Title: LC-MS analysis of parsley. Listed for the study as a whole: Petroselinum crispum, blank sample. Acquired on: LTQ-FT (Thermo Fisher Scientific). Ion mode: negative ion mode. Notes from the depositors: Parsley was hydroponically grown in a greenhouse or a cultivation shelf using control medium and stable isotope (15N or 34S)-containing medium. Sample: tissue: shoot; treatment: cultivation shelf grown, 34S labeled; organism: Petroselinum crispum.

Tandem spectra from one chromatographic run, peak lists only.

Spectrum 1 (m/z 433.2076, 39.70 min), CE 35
                  mz    RelativeIntensity
            159.0947                   32
            167.0694                   38
            178.7859                   21
            182.9809                   37
            225.2591                  115
            228.9330                   40
            239.1625                   34
            253.2987                  337
            260.2850                   28
            265.0172                   84
            267.3327                   22
            269.2840                   38
            271.1196                  252
            291.0284                   24
            313.1953                   91
            315.3636                  127
            327.3024                   54
            343.4165                   40
            345.3444                   45
            347.3210                   64
            361.6587                   60
            386.1347                   38
            387.2509                  999
            389.1620                  275
            397.1637                  132
            413.4787                   29
            415.1143                  132

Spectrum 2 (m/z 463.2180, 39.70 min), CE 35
                  mz    RelativeIntensity
            143.0150                  137
            148.9971                  142
            158.8371                   41
            161.0497                  528
            161.9583                   84
            173.1604                   37
            179.0496                  164
            191.0205                  123
            192.2117                   21
            220.8652                   41
            233.0995                  147
            233.9751                   31
            291.0740                   21
            293.1931                  115
            331.1720                  999
            332.3204                  301
            446.5336                   25

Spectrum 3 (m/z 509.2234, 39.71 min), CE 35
                  mz    RelativeIntensity
            463.2644                  999

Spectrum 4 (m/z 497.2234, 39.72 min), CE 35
                  mz    RelativeIntensity
            156.9716                  125
            159.0772                   32
            161.0008                  189
            175.0724                  226
            239.2182                   57
            255.0410                   52
            273.1913                   42
            275.2786                   28
            299.2654                   24
            307.0481                   23
            317.0404                  154
            321.3481                  993
            329.0463                   28
            335.2130                  613
            361.3519                   42
            365.1829                   26
            379.4336                  222
            391.3683                  146
            408.3890                   41
            417.3534                  251
            435.4439                  108
            437.1672                  803
            438.1649                   28
            439.3232                   57
            451.2505                  681
            452.2349                   93
            453.2132                  145
            460.0582                   30
            461.3227                  410
            479.3304                  999

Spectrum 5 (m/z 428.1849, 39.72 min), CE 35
                  mz    RelativeIntensity
            139.1257                   51
            179.0099                   25
            181.0073                   32
            224.9278                   29
            285.1041                   88
            366.3924                   39
            367.1053                   35
            381.2708                  137
            382.3559                  999
            384.8255                   27

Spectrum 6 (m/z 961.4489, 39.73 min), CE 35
                  mz    RelativeIntensity
            275.1186                   36
            411.1473                   20
            497.9777                   73
            547.5353                   35
            593.5637                   60
            600.5894                   32
            651.2692                  100
            677.5309                  104
            767.0831                   31
            785.4755                   43
            797.4527                   25
            875.4672                   64
            901.6097                   30
            906.8495                   31
            916.8961                  140
            917.6172                  999
            923.5416                   21
            943.5559                  179

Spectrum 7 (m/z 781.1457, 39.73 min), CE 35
                  mz    RelativeIntensity
            489.2347                   84
            531.3027                   43
            693.2303                  999
            733.8325                   22
            736.4525                   41
            737.1107                  106

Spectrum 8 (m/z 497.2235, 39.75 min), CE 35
                  mz    RelativeIntensity
            157.0488                  189
            159.1176                   76
            160.8820                  232
            173.0609                  134
            175.0192                  555
            181.2260                   21
            239.2723                   83
            255.2654                   22
            275.0782                   66
            285.9678                   31
            303.2735                   53
            317.2374                  110
            321.1954                  769
            335.1470                  732
            336.9347                   36
            347.3500                   54
            361.4376                   69
            377.3064                  102
            379.3145                  208
            381.3801                   29
            389.1227                   71
            391.4294                   83
            417.4301                  157
            421.4347                   34
            435.3437                   81
            436.7057                   70
            437.3418                  986
            450.3553                   46
            451.3010                  773
            452.2759                  175
            453.1875                  136
            455.1278                   47
            461.2413                  145
            479.3628                  999
            480.5205                   23

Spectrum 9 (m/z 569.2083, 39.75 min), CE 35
                  mz    RelativeIntensity
            375.3494                   70
            393.3399                  459
            525.3652                  999
            550.7780                   49
            551.4449                  354

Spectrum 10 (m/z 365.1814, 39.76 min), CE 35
                  mz    RelativeIntensity
            157.1299                   90
            161.0684                   22
            199.1503                   24
            203.1071                  719
            245.1659                   50
            257.2234                   21
            301.2234                   40
            319.2698                   42
            347.2242                  999

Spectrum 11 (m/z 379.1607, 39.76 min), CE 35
                  mz    RelativeIntensity
            155.0440                   67
            171.0695                   23
            199.1533                   79
            213.1594                   67
            217.1101                  999
            241.1901                   23
            259.1021                  213
            361.2726                  117

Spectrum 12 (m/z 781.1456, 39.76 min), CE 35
                  mz    RelativeIntensity
            489.2802                  120
            531.2733                   54
            648.4103                   22
            693.3309                  999
            736.9843                  130

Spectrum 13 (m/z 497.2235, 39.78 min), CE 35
                  mz    RelativeIntensity
            157.1468                   71
            159.1329                  129
            162.9644                   80
            175.0179                  263
            201.1530                   27
            273.0767                   39
            277.1573                   61
            289.1146                   32
            303.0812                   39
            317.1382                   23
            321.2494                  999
            327.1574                   31
            328.1224                   42
            335.2775                  280
            360.9691                   28
            363.3514                   30
            410.2424                   42
            417.3435                  185
            435.4766                  105
            437.2842                  953
            443.3249                   30
            451.2373                  568
            453.3065                  150
            461.2380                  145
            479.2983                  968

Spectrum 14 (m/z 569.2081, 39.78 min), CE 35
                  mz    RelativeIntensity
            375.3240                   44
            393.2719                  251
            525.3708                  999
            551.4461                  169

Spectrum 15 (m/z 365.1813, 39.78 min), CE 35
                  mz    RelativeIntensity
            157.1432                   86
            185.0592                   27
            199.1572                   22
            203.0925                  659
            245.1091                   55
            301.3414                   49
            319.2070                   77
            347.3275                  999
            348.2383                   29

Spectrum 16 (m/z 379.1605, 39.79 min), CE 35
                  mz    RelativeIntensity
            155.0132                   67
            171.0922                   23
            199.1360                  102
            201.1815                   22
            213.1098                   69
            217.1160                  999
            259.0985                  205
            361.3289                  109

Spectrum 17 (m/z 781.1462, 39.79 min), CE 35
                  mz    RelativeIntensity
            489.1800                   91
            531.2095                   61
            693.3305                  999
            736.9013                  139

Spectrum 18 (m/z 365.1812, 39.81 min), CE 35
                  mz    RelativeIntensity
            157.1095                   79
            159.0120                   20
            203.1100                  634
            245.1985                   46
            301.3192                   41
            319.2394                   65
            347.2383                  999
            348.2498                   21

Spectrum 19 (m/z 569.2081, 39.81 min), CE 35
                  mz    RelativeIntensity
            375.4469                   33
            393.1956                  185
            525.3040                  999
            551.3417                  158

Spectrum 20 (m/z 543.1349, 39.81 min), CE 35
                  mz    RelativeIntensity
            162.9528                   21
            291.0883                   25
            355.3134                   32
            361.3214                   36
            379.2515                   39
            410.6582                   22
            419.0665                   33
            421.9875                   29
            455.4117                   23
            483.1945                   31
            484.1543                   37
            499.2779                  999
            513.5703                   67
            524.4348                   38
            525.3764                  231

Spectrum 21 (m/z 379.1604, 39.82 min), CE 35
                  mz    RelativeIntensity
            155.0816                   82
            199.1116                   87
            213.1716                   85
            217.0798                  999
            241.1750                   27
            259.1453                  194
            361.2459                   95

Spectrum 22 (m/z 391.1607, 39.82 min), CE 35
                  mz    RelativeIntensity
            333.2797                   30
            345.1730                  999
            372.7641                   30

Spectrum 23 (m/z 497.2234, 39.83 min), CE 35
                  mz    RelativeIntensity
            156.9957                  165
            158.9506                   48
            161.0373                  127
            175.0115                  313
            303.2783                   27
            306.2004                   52
            317.3017                   34
            321.2287                  852
            322.3512                  151
            335.2355                  238
            336.2429                   30
            379.3090                  146
            391.2964                  106
            417.3902                  220
            418.4840                   92
            435.2308                   62
            437.2404                  745
            438.2975                  151
            451.2873                   93
            453.3820                   48
            454.2186                   21
            461.4277                  130
            462.5298                   47
            479.3041                  999
            480.3708                  165

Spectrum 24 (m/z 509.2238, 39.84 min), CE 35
                  mz    RelativeIntensity
            156.9946                   22
            159.0616                   24
            174.8926                   77
            315.1334                   24
            333.2147                  124
            334.2295                   34
            403.0496                   24
            429.3297                   27
            430.2984                   30
            449.3425                  111
            450.3125                   48
            463.4703                  175
            464.3345                  999
            465.9750                   27
            491.3058                  211
            492.3175                   52

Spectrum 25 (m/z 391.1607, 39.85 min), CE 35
                  mz    RelativeIntensity
            345.1955                  999
            373.3257                   21

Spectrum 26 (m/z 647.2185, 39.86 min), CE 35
                  mz    RelativeIntensity
            267.3296                   28
            471.2725                   38
            473.2458                   22
            474.9145                   33
            547.2122                   66
            603.3311                  999
            629.2314                   58

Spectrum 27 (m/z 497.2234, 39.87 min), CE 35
                  mz    RelativeIntensity
            156.9741                  128
            161.0600                  268
            162.9362                   40
            174.9611                  314
            176.1247                   24
            192.8709                   40
            303.0804                   29
            306.1532                   20
            317.0612                   70
            319.2051                   24
            321.2569                  999
            322.2865                  139
            335.1629                  119
            337.0361                   70
            337.7711                   26
            379.3250                  141
            391.3817                   65
            392.3684                   26
            413.1568                   24
            417.2180                  293
            420.8149                   35
            435.1430                  133
            437.3174                  941
            438.2989                  191
            454.2901                   35
            457.3742                  165
            461.5031                  162
            462.3102                   35
            479.3016                  574
            480.3952                  227
            481.0381                   35

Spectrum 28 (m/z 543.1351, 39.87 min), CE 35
                  mz    RelativeIntensity
            231.1918                   25
            241.0195                   29
            259.2192                   30
            289.3310                   34
            304.7608                   43
            363.3635                   39
            404.3380                   76
            412.9912                   63
            423.3954                   20
            441.2543                   41
            457.2472                   35
            461.7773                   48
            479.3752                   21
            483.3421                   25
            499.2844                  999
            506.4065                   24
            509.4540                   23
            513.3581                   26
            525.2039                  240
            533.7151                   60

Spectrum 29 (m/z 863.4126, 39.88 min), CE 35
                  mz    RelativeIntensity
            366.2352                  143
            368.1927                  195
            379.2421                  123
            433.1727                  201
            442.1640                  260
            459.3968                  103
            460.9151                  192
            473.5118                  111
            481.4099                  292
            483.0224                   91
            487.3096                  175
            491.4662                  159
            497.7044                  163
            516.3171                  160
            521.4146                  304
            541.1669                  175
            553.0344                  212
            588.4715                  206
            613.4642                  167
            625.1100                  273
            639.5945                  250
            646.1935                  163
            668.7083                  155
            685.3780                  111
            701.5959                   86
            731.5229                  131
            734.4897                  293
            740.3315                   89
            802.2487                  359
            814.2302                   94
            818.3622                  172
            819.4620                  999
            833.6629                  619
            841.0922                  263
            844.7322                  319
            845.6066                  511

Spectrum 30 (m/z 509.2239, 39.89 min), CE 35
                  mz    RelativeIntensity
            157.0369                   48
            175.0963                   71
            280.2408                   21
            333.3237                  138
            334.3582                   36
            348.2275                   50
            355.1738                   27
            362.2208                   32
            390.3608                   26
            429.4935                   43
            449.2836                   95
            450.4264                   29
            463.2387                  197
            464.2719                  999
            466.1191                   21
            473.2719                   30
            474.2322                   57
            491.3537                  149
            492.2936                   98
            501.3324                   24
